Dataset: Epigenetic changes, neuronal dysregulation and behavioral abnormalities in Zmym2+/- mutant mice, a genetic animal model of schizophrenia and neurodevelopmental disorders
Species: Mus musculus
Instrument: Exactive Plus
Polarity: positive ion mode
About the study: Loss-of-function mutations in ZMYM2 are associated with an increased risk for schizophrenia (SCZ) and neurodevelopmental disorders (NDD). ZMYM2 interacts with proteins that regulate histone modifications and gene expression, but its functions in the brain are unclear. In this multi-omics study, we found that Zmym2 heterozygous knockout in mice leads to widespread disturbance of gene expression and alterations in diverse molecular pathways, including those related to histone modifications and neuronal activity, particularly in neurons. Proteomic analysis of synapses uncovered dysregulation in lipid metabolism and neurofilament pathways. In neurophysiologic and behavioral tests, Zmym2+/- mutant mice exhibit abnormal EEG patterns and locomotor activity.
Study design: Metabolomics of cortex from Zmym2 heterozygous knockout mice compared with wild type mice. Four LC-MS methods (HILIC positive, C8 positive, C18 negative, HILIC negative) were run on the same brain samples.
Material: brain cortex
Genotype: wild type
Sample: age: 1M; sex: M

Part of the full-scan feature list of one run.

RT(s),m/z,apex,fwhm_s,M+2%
589,806.609,1.4e6,4,-
589,816.693,8.5e5,5,12
589,798.685,2.2e6,4,13
589,838.677,1.4e6,3,19
590,644.597,7.8e5,3,14
591,842.666,5.7e6,5,16
591,846.682,1.6e6,3,15
591,622.615,1.1e6,3,-
591,661.519,9.5e5,2,13
591,645.545,6.7e6,3,11
591,824.700,7.6e5,4,-
592,640.589,7.3e6,3,10
592,654.605,2.6e6,3,12
593,690.605,9.7e5,3,13
593,850.676,3.9e7,5,16
593,828.695,3.0e7,4,17
593,810.683,8.2e6,4,16
593,866.650,2.0e6,6,21
593,833.712,1.8e6,3,16
593,859.736,1.5e6,3,19
593,789.686,8.4e5,3,13
594,630.620,1.4e6,3,11
594,648.631,5.7e6,3,12
594,670.613,2.0e6,4,-
595,671.617,9.5e5,4,-
596,732.591,8.5e5,3,17
596,776.655,1.2e6,3,14
596,656.584,1.1e6,9,-
596,876.692,1.0e6,4,19
596,802.690,7.8e5,3,-
597,801.686,1.4e6,4,-
597,671.560,8.0e5,4,-
598,808.624,1.6e6,3,17
599,892.654,1.4e6,3,22
599,795.634,8.3e5,3,16
600,830.665,8.4e5,5,-
600,758.608,8.7e6,5,15
600,780.589,1.4e6,5,-
600,795.691,1.1e6,3,-
601,834.681,2.7e7,4,16
601,812.700,1.7e7,3,15
601,794.688,2.1e6,4,-
601,830.709,2.1e6,4,15
601,853.694,1.4e6,5,-
601,850.654,1.2e6,3,19
601,802.668,7.7e5,5,-
603,818.665,2.0e6,4,18
603,647.460,9.6e6,3,12
603,860.696,9.4e5,4,24
605,842.709,9.6e5,4,15
605,864.692,2.3e6,4,15
605,784.623,1.8e6,5,18
607,647.560,1.3e6,6,10
607,642.605,7.7e5,6,11
608,836.697,3.5e6,4,14
608,814.715,1.3e6,3,-
609,815.701,4.7e6,4,15
610,629.550,1.1e6,4,-
611,844.681,9.7e6,4,16
611,758.223,1.9e6,4,55
611,846.624,9.5e5,5,15
611,866.663,9.4e5,3,-
613,848.697,1.1e6,4,14
614,870.697,3.8e6,4,17
614,673.576,1.2e6,5,11
614,668.621,7.7e5,5,11
615,672.628,9.9e5,3,12
615,650.647,7.8e5,3,12
617,878.708,1.2e6,6,18
618,760.623,9.4e5,4,17
619,684.616,8.6e5,7,11
622,786.639,1.2e6,6,20
623,858.697,1.4e6,4,16
627,846.697,9.6e5,4,15
635,872.712,1.0e7,4,15
635,828.688,1.8e6,3,-
635,894.694,8.4e5,4,18
635,814.673,6.9e6,3,18
635,819.628,6.6e6,4,18
635,835.602,2.1e6,4,23
642,550.557,1.2e6,5,8
645,832.243,1.2e6,4,62
663,552.573,8.0e5,5,7
664,729.638,9.0e5,3,13
667,578.588,8.8e5,5,-
668,812.657,7.5e6,3,18
668,817.612,4.0e6,3,19
668,826.672,3.0e6,3,19
668,795.630,1.5e6,3,21
668,833.586,9.5e5,3,21
674,882.736,2.3e6,3,23
674,887.691,2.2e6,3,22
674,903.665,8.6e5,3,28
676,906.262,9.2e5,4,76
682,419.316,3.3e6,298,-
684,768.709,9.3e5,5,16
685,441.299,1.0e6,247,-
690,968.772,8.2e5,3,25
691,794.725,1.4e6,5,-
691,799.680,8.6e5,5,15
